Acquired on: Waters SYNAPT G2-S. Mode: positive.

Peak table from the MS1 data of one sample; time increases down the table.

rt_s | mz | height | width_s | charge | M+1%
912 | 828.958 | 5.3e3 | 21 | - | -
912 | 689.194 | 5.3e3 | 47 | - | -
912 | 701.587 | 5.0e3 | 21 | - | -
912 | 759.714 | 4.9e3 | 30 | 3 | 91
912 | 760.129 | 4.8e3 | 16 | - | -
912 | 762.228 | 4.6e3 | 47 | - | -
912 | 794.419 | 4.3e3 | 33 | 2 | 49
912 | 813.864 | 4.0e3 | 33 | - | -
912 | 484.751 | 3.3e3 | 21 | - | -
912 | 828.981 | 2.8e3 | 26 | - | -
912 | 836.424 | 2.7e3 | 47 | - | -
917 | 828.871 | 4.7e3 | 46 | - | -
917 | 746.127 | 4.4e3 | 21 | 3 | 192
917 | 688.885 | 4.2e3 | 21 | - | -
917 | 616.299 | 3.7e3 | 21 | - | -
917 | 747.430 | 1.9e3 | 21 | - | -
917 | 476.277 | 1.5e3 | 26 | - | -
917 | 807.211 | 1.5e3 | 17 | - | -
920 | 363.115 | 6.7e3 | 17 | - | -
920 | 133.097 | 4.6e3 | 21 | - | -
920 | 205.155 | 4.3e3 | 24 | - | -
920 | 543.129 | 3.7e3 | 89 | - | -
920 | 508.757 | 2.9e3 | 29 | - | -
920 | 412.247 | 1.9e3 | 16 | - | -
920 | 291.155 | 1.9e3 | 16 | - | -
924 | 347.121 | 5.9e3 | 16 | - | -
924 | 309.165 | 3.4e3 | 16 | - | -
924 | 747.191 | 3.3e3 | 16 | - | -
924 | 426.155 | 2.2e3 | 21 | - | -
924 | 225.123 | 2.2e3 | 12 | - | -
924 | 751.236 | 1.8e3 | 32 | - | -
924 | 297.143 | 1.7e3 | 33 | - | -
924 | 307.043 | 1.7e3 | 29 | - | -
924 | 381.079 | 1.6e3 | 17 | - | -
924 | 345.101 | 1.6e3 | 17 | - | -
924 | 241.235 | 1.3e3 | 37 | - | -
929 | 551.300 | 1.8e3 | 25 | - | -
929 | 162.112 | 1.7e3 | 70 | - | -
929 | 317.106 | 9.4e2 | 17 | - | -
937 | 158.093 | 4.4e3 | 29 | - | -
937 | 773.603 | 1.4e3 | 25 | - | -
937 | 761.594 | 1.1e3 | 34 | - | -
937 | 787.632 | 9.5e2 | 57 | - | -
937 | 297.216 | 8.1e2 | 66 | - | -
937 | 112.087 | 7.6e2 | 24 | - | -
937 | 767.687 | 6.6e2 | 20 | - | -
941 | 514.532 | 4.5e3 | 50 | - | -
941 | 813.634 | 4.0e3 | 20 | 1 | 34
941 | 787.613 | 3.5e3 | 25 | 1 | 37
941 | 839.646 | 2.2e3 | 20 | - | -
941 | 343.015 | 2.1e3 | 78 | - | -
941 | 761.607 | 1.6e3 | 25 | 1 | 65
941 | 807.733 | 9.1e2 | 24 | - | -
941 | 701.411 | 8.7e2 | 20 | - | -
941 | 577.127 | 7.0e2 | 29 | - | -
941 | 322.211 | 5.4e2 | 29 | - | -
946 | 415.035 | 3.9e3 | 181 | 1 | 45
946 | 503.105 | 3.7e3 | 62 | 1 | 38
946 | 266.999 | 3.1e3 | 61 | - | -
946 | 326.965 | 2.7e3 | 74 | - | -
946 | 775.616 | 2.5e3 | 25 | 1 | 47
946 | 792.707 | 2.2e3 | 24 | 1 | 47
946 | 801.621 | 1.9e3 | 42 | - | -
946 | 828.646 | 1.8e3 | 29 | - | -
946 | 814.629 | 1.5e3 | 53 | - | -
946 | 819.662 | 1.4e3 | 49 | 1 | 56
946 | 799.615 | 1.0e3 | 24 | - | -
946 | 358.067 | 1.0e3 | 95 | - | -
946 | 818.727 | 1.0e3 | 41 | 1 | 83
946 | 241.106 | 8.9e2 | 49 | - | -
946 | 267.999 | 8.9e2 | 62 | - | -
946 | 265.019 | 7.6e2 | 160 | - | -
946 | 490.053 | 6.3e2 | 164 | - | -
946 | 226.143 | 6.1e2 | 123 | - | -
946 | 192.981 | 5.5e2 | 41 | - | -
949 | 789.632 | 7.2e3 | 20 | 1 | 44
949 | 827.649 | 5.4e3 | 20 | 1 | 50
949 | 801.635 | 4.9e3 | 29 | 1 | 47
949 | 820.735 | 4.9e3 | 29 | 1 | 57
949 | 282.051 | 3.7e3 | 86 | - | -
949 | 768.703 | 2.7e3 | 20 | 1 | 56
949 | 283.048 | 2.5e3 | 118 | 1 | 21
949 | 780.702 | 2.5e3 | 20 | 1 | 43
949 | 806.720 | 2.3e3 | 24 | - | -
949 | 221.084 | 2.2e3 | 132 | - | -
949 | 535.470 | 1.7e3 | 29 | 1 | 36
949 | 268.978 | 1.5e3 | 74 | - | -
949 | 400.983 | 1.4e3 | 161 | 1 | 40
949 | 599.499 | 1.3e3 | 34 | 1 | 37
949 | 613.173 | 1.3e3 | 42 | - | -
949 | 825.685 | 1.2e3 | 16 | - | -
949 | 324.986 | 1.2e3 | 49 | - | -
949 | 445.118 | 1.1e3 | 66 | - | -
949 | 209.011 | 1.0e3 | 61 | - | -
949 | 766.686 | 9.3e2 | 90 | - | -
949 | 614.167 | 8.2e2 | 46 | - | -
949 | 432.088 | 8.0e2 | 69 | - | -
949 | 237.079 | 7.2e2 | 24 | - | -
949 | 166.107 | 6.6e2 | 37 | - | -
953 | 808.733 | 6.2e3 | 20 | 1 | 47
953 | 834.751 | 4.5e3 | 20 | 1 | 56
953 | 782.719 | 4.4e3 | 20 | 1 | 45
953 | 794.719 | 4.3e3 | 29 | 1 | 58
953 | 207.032 | 4.0e3 | 86 | - | -
953 | 846.751 | 3.1e3 | 20 | 1 | 49
953 | 601.516 | 2.2e3 | 20 | 1 | 34
953 | 209.170 | 2.1e3 | 20 | - | -
953 | 509.453 | 2.0e3 | 32 | 1 | 40
953 | 521.453 | 1.5e3 | 29 | - | -
953 | 371.100 | 1.3e3 | 74 | - | -
953 | 547.467 | 1.1e3 | 29 | - | -
953 | 775.629 | 1.1e3 | 32 | - | -
953 | 640.585 | 1.1e3 | 29 | 1 | 48
953 | 495.439 | 1.0e3 | 29 | - | -
953 | 840.656 | 9.7e2 | 46 | - | -
953 | 787.669 | 9.5e2 | 20 | - | -
953 | 801.679 | 8.9e2 | 29 | - | -
953 | 799.676 | 8.8e2 | 34 | - | -
953 | 832.735 | 8.7e2 | 29 | - | -
953 | 208.032 | 8.2e2 | 69 | - | -
953 | 847.744 | 6.4e2 | 41 | - | -
953 | 222.085 | 6.2e2 | 159 | - | -
953 | 372.100 | 5.5e2 | 44 | - | -
953 | 401.236 | 5.3e2 | 25 | - | -
953 | 773.647 | 5.3e2 | 17 | - | -
958 | 537.486 | 5.3e3 | 32 | 1 | 30
958 | 357.067 | 4.9e3 | 74 | - | -
958 | 523.469 | 4.8e3 | 29 | 1 | 30
958 | 575.501 | 2.4e3 | 32 | 1 | 41
958 | 809.729 | 1.8e3 | 29 | - | -
958 | 788.624 | 1.4e3 | 49 | - | -
958 | 524.470 | 1.3e3 | 37 | - | -
958 | 801.694 | 1.1e3 | 20 | 1 | 62
958 | 576.498 | 8.6e2 | 32 | - | -
958 | 841.723 | 7.4e2 | 32 | 1 | 67
958 | 297.046 | 6.5e2 | 127 | - | -
958 | 535.464 | 6.5e2 | 57 | - | -
958 | 313.273 | 6.1e2 | 176 | - | -
958 | 475.000 | 5.0e2 | 41 | - | -
961 | 836.769 | 5.9e3 | 22 | 1 | 55
961 | 577.516 | 5.4e3 | 32 | 1 | 48
961 | 849.767 | 4.0e3 | 24 | - | -
961 | 549.486 | 3.6e3 | 29 | 1 | 40
961 | 563.502 | 2.8e3 | 25 | 1 | 30
961 | 431.085 | 2.6e3 | 79 | - | -
961 | 668.615 | 2.1e3 | 45 | 1 | 35
961 | 827.704 | 1.3e3 | 22 | - | -
961 | 579.536 | 1.3e3 | 17 | - | -
961 | 783.733 | 1.2e3 | 17 | - | -
961 | 489.054 | 1.2e3 | 132 | - | -
961 | 815.704 | 1.2e3 | 25 | 1 | 36
961 | 829.721 | 1.1e3 | 36 | 1 | 49
961 | 768.693 | 1.0e3 | 24 | - | -
961 | 604.542 | 9.7e2 | 46 | - | -
961 | 179.035 | 9.6e2 | 53 | - | -
961 | 580.537 | 8.8e2 | 37 | - | -
961 | 191.001 | 8.3e2 | 44 | - | -
961 | 195.156 | 7.1e2 | 36 | - | -
961 | 589.517 | 6.8e2 | 29 | - | -
961 | 790.618 | 5.9e2 | 29 | - | -
961 | 344.015 | 4.6e2 | 37 | - | -
961 | 805.635 | 4.4e2 | 20 | - | -
966 | 603.531 | 3.4e3 | 32 | 1 | 47
966 | 565.516 | 3.4e3 | 29 | 1 | 34
966 | 342.017 | 2.4e3 | 100 | - | -
966 | 504.106 | 1.7e3 | 110 | - | -
966 | 369.351 | 1.2e3 | 37 | - | -
966 | 829.730 | 1.2e3 | 41 | 1 | 47
966 | 150.112 | 1.1e3 | 103 | - | -
966 | 833.705 | 8.9e2 | 29 | - | -
966 | 591.531 | 7.7e2 | 41 | - | -
966 | 120.982 | 7.3e2 | 74 | - | -
966 | 268.995 | 4.8e2 | 34 | - | -
970 | 838.782 | 5.0e3 | 29 | 1 | 50
970 | 223.063 | 1.7e3 | 90 | - | -
970 | 839.769 | 1.1e3 | 20 | - | -
970 | 209.030 | 6.1e2 | 29 | - | -
970 | 280.188 | 5.5e2 | 37 | - | -
970 | 446.120 | 4.9e2 | 20 | - | -
975 | 579.531 | 2.5e3 | 29 | - | -
975 | 829.652 | 1.3e3 | 25 | - | -
975 | 512.413 | 1.0e3 | 189 | - | -
975 | 605.550 | 1.0e3 | 20 | - | -
975 | 505.094 | 7.7e2 | 66 | - | -
975 | 327.965 | 6.9e2 | 91 | - | -
975 | 802.632 | 6.1e2 | 34 | - | -
975 | 792.662 | 5.6e2 | 57 | - | -
975 | 720.516 | 4.4e2 | 49 | - | -
978 | 810.739 | 1.5e3 | 12 | - | -
978 | 696.652 | 1.3e3 | 45 | - | -
978 | 834.756 | 1.2e3 | 20 | - | -
978 | 789.598 | 5.9e2 | 54 | - | -
978 | 281.188 | 3.7e2 | 20 | - | -
982 | 763.208 | 2.4e3 | 20 | - | -
982 | 815.658 | 1.5e3 | 17 | - | -
982 | 409.282 | 1.0e3 | 58 | - | -
982 | 538.493 | 9.5e2 | 41 | - | -
982 | 614.186 | 9.1e2 | 25 | - | -
982 | 175.133 | 7.8e2 | 275 | - | -
982 | 837.600 | 7.7e2 | 37 | - | -
982 | 782.726 | 7.5e2 | 32 | - | -
982 | 224.128 | 6.9e2 | 390 | - | -
982 | 759.547 | 4.0e2 | 57 | - | -
986 | 696.645 | 1.3e3 | 81 | - | -
986 | 787.586 | 8.7e2 | 107 | - | -
986 | 732.543 | 7.7e2 | 61 | - | -
986 | 759.576 | 6.5e2 | 29 | - | -
986 | 195.114 | 5.4e2 | 17 | - | -
986 | 807.723 | 4.6e2 | 22 | - | -
986 | 832.725 | 4.0e2 | 24 | - | -
990 | 789.624 | 1.3e3 | 34 | - | -
990 | 775.616 | 8.9e2 | 20 | - | -
990 | 584.473 | 7.0e2 | 106 | - | -
990 | 737.633 | 5.6e2 | 49 | - | -
990 | 813.606 | 4.8e2 | 128 | - | -
990 | 236.164 | 4.5e2 | 41 | - | -
990 | 717.528 | 3.8e2 | 42 | - | -
995 | 186.185 | 8.8e2 | 164 | - | -
995 | 765.672 | 7.3e2 | 54 | - | -
995 | 705.122 | 6.1e2 | 78 | - | -
995 | 801.648 | 6.0e2 | 20 | - | -
995 | 666.634 | 5.7e2 | 74 | - | -
995 | 746.559 | 5.7e2 | 41 | - | -
995 | 818.717 | 5.1e2 | 37 | - | -
995 | 635.595 | 4.4e2 | 34 | - | -
998 | 751.214 | 1.1e3 | 49 | - | -
998 | 523.597 | 8.1e2 | 193 | - | -
998 | 827.638 | 7.2e2 | 106 | - | -
998 | 565.522 | 7.1e2 | 81 | - | -
998 | 697.648 | 6.2e2 | 29 | - | -
998 | 194.118 | 6.1e2 | 78 | - | -
998 | 540.445 | 4.7e2 | 65 | - | -
998 | 468.386 | 4.6e2 | 41 | - | -
998 | 688.525 | 4.2e2 | 36 | - | -
998 | 675.197 | 4.0e2 | 45 | - | -
1003 | 409.280 | 1.1e3 | 130 | - | -
1003 | 242.282 | 1.0e3 | 37 | - | -
1003 | 803.661 | 7.3e2 | 29 | - | -
1003 | 437.312 | 5.7e2 | 54 | - | -
1003 | 821.746 | 5.0e2 | 34 | - | -
1003 | 744.556 | 4.7e2 | 25 | - | -
1007 | 613.180 | 5.1e3 | 299 | - | -
1007 | 209.166 | 2.0e3 | 69 | - | -
1007 | 794.710 | 1.0e3 | 24 | - | -
1007 | 846.753 | 7.4e2 | 61 | - | -
1007 | 759.566 | 6.9e2 | 164 | - | -
1007 | 237.080 | 5.7e2 | 90 | - | -
1007 | 789.645 | 5.3e2 | 32 | - | -
1007 | 731.531 | 4.9e2 | 65 | - | -
1007 | 349.185 | 4.9e2 | 36 | - | -
1007 | 253.192 | 4.4e2 | 29 | - | -
1010 | 551.629 | 5.0e3 | 245 | 1 | 21
1010 | 459.480 | 8.0e2 | 24 | - | -
1010 | 745.548 | 8.0e2 | 83 | - | -
1010 | 284.294 | 6.0e2 | 73 | - | -
1010 | 693.173 | 5.9e2 | 115 | - | -
1010 | 649.610 | 5.9e2 | 78 | - | -
1010 | 238.180 | 5.6e2 | 98 | - | -
1010 | 149.060 | 5.1e2 | 25 | - | -
1010 | 328.206 | 4.6e2 | 45 | - | -
1010 | 599.505 | 4.6e2 | 32 | - | -
1015 | 522.595 | 1.8e3 | 81 | - | -
1015 | 689.186 | 8.7e2 | 32 | - | -
1015 | 311.295 | 8.5e2 | 86 | - | -
1015 | 577.126 | 8.1e2 | 62 | - | -
1015 | 768.696 | 6.8e2 | 69 | - | -
1015 | 234.185 | 5.7e2 | 74 | - | -
1015 | 760.562 | 5.7e2 | 29 | - | -
1015 | 800.618 | 4.8e2 | 25 | - | -
1015 | 546.398 | 4.7e2 | 34 | - | -
1015 | 270.315 | 4.6e2 | 41 | - | -
1015 | 493.385 | 4.3e2 | 41 | - | -
1019 | 556.440 | 9.7e2 | 210 | - | -
1019 | 432.278 | 9.0e2 | 189 | - | -
1019 | 380.293 | 8.1e2 | 292 | - | -
1019 | 459.275 | 7.5e2 | 36 | - | -
1019 | 526.430 | 7.3e2 | 132 | - | -
1019 | 256.263 | 6.7e2 | 267 | - | -
1019 | 797.742 | 6.5e2 | 78 | - | -
1019 | 549.491 | 6.3e2 | 37 | - | -
1019 | 830.681 | 5.7e2 | 32 | - | -
1019 | 483.367 | 4.5e2 | 86 | - | -
1019 | 659.477 | 3.8e2 | 37 | - | -
1024 | 294.206 | 1.3e3 | 259 | - | -
1024 | 607.386 | 1.1e3 | 99 | - | -
1024 | 845.680 | 1.1e3 | 34 | - | -
1024 | 764.543 | 1.0e3 | 37 | - | -
1024 | 297.217 | 9.2e2 | 292 | - | -
1024 | 834.745 | 8.9e2 | 168 | - | -
1024 | 363.309 | 8.4e2 | 242 | - | -
1024 | 520.136 | 8.4e2 | 66 | - | -
1024 | 665.456 | 8.0e2 | 189 | - | -
1024 | 552.499 | 7.5e2 | 119 | - | -
1024 | 825.775 | 7.3e2 | 37 | - | -
1024 | 181.133 | 7.0e2 | 235 | - | -
1024 | 509.458 | 6.9e2 | 66 | - | -
1024 | 746.553 | 6.1e2 | 66 | - | -
1024 | 600.458 | 5.5e2 | 32 | - | -
1024 | 815.618 | 5.2e2 | 49 | - | -
1024 | 773.574 | 5.1e2 | 25 | - | -
1024 | 153.092 | 4.8e2 | 66 | - | -
1024 | 697.649 | 4.7e2 | 25 | - | -
1024 | 445.262 | 4.3e2 | 37 | - | -
1027 | 723.517 | 1.4e3 | 66 | 1 | 30
1027 | 764.531 | 1.1e3 | 107 | - | -
1027 | 693.182 | 7.2e2 | 42 | - | -
1027 | 700.562 | 4.6e2 | 25 | - | -
1027 | 802.640 | 4.4e2 | 57 | - | -
1027 | 719.519 | 3.1e2 | 29 | - | -
1032 | 416.035 | 1.2e3 | 140 | - | -
1032 | 210.185 | 1.0e3 | 172 | - | -
1032 | 552.630 | 9.9e2 | 25 | - | -
1032 | 841.648 | 9.5e2 | 29 | - | -
1032 | 465.342 | 8.1e2 | 127 | - | -
1032 | 652.408 | 8.0e2 | 230 | - | -
1032 | 820.742 | 7.7e2 | 152 | - | -
1032 | 813.633 | 7.4e2 | 41 | - | -
1032 | 787.620 | 6.9e2 | 44 | - | -
1032 | 740.461 | 6.9e2 | 102 | - | -
1032 | 830.658 | 6.7e2 | 95 | - | -
1032 | 751.523 | 5.6e2 | 46 | - | -
1032 | 399.356 | 5.1e2 | 41 | - | -
1032 | 570.456 | 5.0e2 | 86 | - | -
1032 | 728.587 | 5.0e2 | 123 | - | -
1032 | 365.276 | 4.2e2 | 20 | - | -
1032 | 357.210 | 3.7e2 | 41 | - | -
1032 | 799.621 | 3.7e2 | 20 | - | -
1035 | 308.185 | 3.1e3 | 279 | - | -
1035 | 522.601 | 9.7e2 | 20 | - | -
1035 | 195.158 | 9.7e2 | 78 | - | -
1035 | 803.652 | 9.3e2 | 73 | - | -
1039 | 688.197 | 5.9e3 | 230 | 1 | 40
1039 | 371.226 | 1.5e3 | 218 | - | -
1039 | 519.136 | 1.2e3 | 214 | - | -
1039 | 283.263 | 9.9e2 | 132 | - | -
1039 | 204.155 | 6.9e2 | 32 | - | -
1039 | 325.212 | 6.7e2 | 193 | - | -
1039 | 180.102 | 6.5e2 | 95 | - | -
1039 | 843.662 | 6.2e2 | 49 | - | -
1039 | 401.232 | 4.1e2 | 24 | - | -
1039 | 182.174 | 4.1e2 | 49 | - | -
1044 | 824.762 | 1.0e3 | 98 | - | -
1044 | 242.285 | 9.3e2 | 74 | - | -
1044 | 764.226 | 7.7e2 | 83 | - | -
1044 | 290.175 | 6.2e2 | 69 | - | -
1044 | 836.772 | 5.9e2 | 17 | - | -
1044 | 765.542 | 5.7e2 | 74 | - | -
1044 | 269.267 | 5.7e2 | 71 | - | -
1044 | 535.466 | 4.9e2 | 41 | - | -
1044 | 119.086 | 4.8e2 | 86 | - | -
1044 | 306.217 | 4.5e2 | 66 | - | -
1047 | 133.086 | 1.9e3 | 259 | - | -
1047 | 539.162 | 1.1e3 | 86 | - | -
1047 | 430.391 | 9.5e2 | 24 | - | -
1047 | 577.509 | 7.1e2 | 53 | - | -
1047 | 668.605 | 6.8e2 | 25 | - | -
1047 | 349.328 | 6.6e2 | 259 | - | -
1047 | 614.482 | 6.6e2 | 103 | - | -
1047 | 847.705 | 4.4e2 | 25 | - | -
1052 | 537.163 | 3.7e3 | 156 | - | -
1052 | 327.200 | 1.9e3 | 271 | - | -
1052 | 837.222 | 1.4e3 | 34 | - | -
1052 | 786.605 | 1.4e3 | 135 | - | -
1052 | 283.175 | 1.2e3 | 198 | - | -
1052 | 307.200 | 1.0e3 | 123 | - | -
1052 | 796.742 | 1.0e3 | 81 | - | -
1052 | 228.102 | 8.5e2 | 115 | - | -
1052 | 417.033 | 8.5e2 | 74 | - | -
1052 | 112.112 | 6.4e2 | 29 | - | -
1052 | 207.149 | 5.9e2 | 46 | - | -
1052 | 411.371 | 5.6e2 | 95 | - | -
1052 | 220.169 | 4.8e2 | 102 | - | -
1052 | 842.655 | 4.7e2 | 24 | - | -
1052 | 211.182 | 4.4e2 | 29 | - | -
1056 | 779.148 | 1.6e3 | 53 | - | -
1056 | 750.516 | 1.1e3 | 57 | - | -
1056 | 371.327 | 7.5e2 | 57 | - | -
1056 | 564.352 | 7.3e2 | 61 | - | -
1056 | 835.590 | 6.7e2 | 54 | - | -
1056 | 281.185 | 6.6e2 | 41 | - | -
1056 | 327.078 | 6.4e2 | 214 | - | -
1056 | 267.205 | 5.7e2 | 32 | - | -
1056 | 773.592 | 5.2e2 | 57 | - | -
1056 | 797.730 | 4.7e2 | 32 | - | -
1056 | 733.549 | 4.6e2 | 41 | - | -
1056 | 601.511 | 4.3e2 | 44 | - | -
1061 | 399.248 | 1.3e3 | 81 | - | -
1061 | 710.209 | 1.1e3 | 106 | - | -
1061 | 786.589 | 1.1e3 | 107 | - | -
1061 | 841.675 | 9.6e2 | 81 | - | -
1061 | 838.244 | 9.2e2 | 147 | - | -
1061 | 178.123 | 8.3e2 | 164 | - | -
1061 | 309.188 | 8.2e2 | 147 | - | -
1061 | 640.579 | 7.6e2 | 54 | - | -
1061 | 832.689 | 7.2e2 | 25 | - | -
1061 | 644.495 | 6.9e2 | 127 | - | -
1061 | 696.438 | 6.6e2 | 49 | - | -
1061 | 262.180 | 6.4e2 | 169 | - | -
1061 | 103.076 | 6.1e2 | 196 | - | -
1061 | 789.629 | 5.9e2 | 128 | - | -
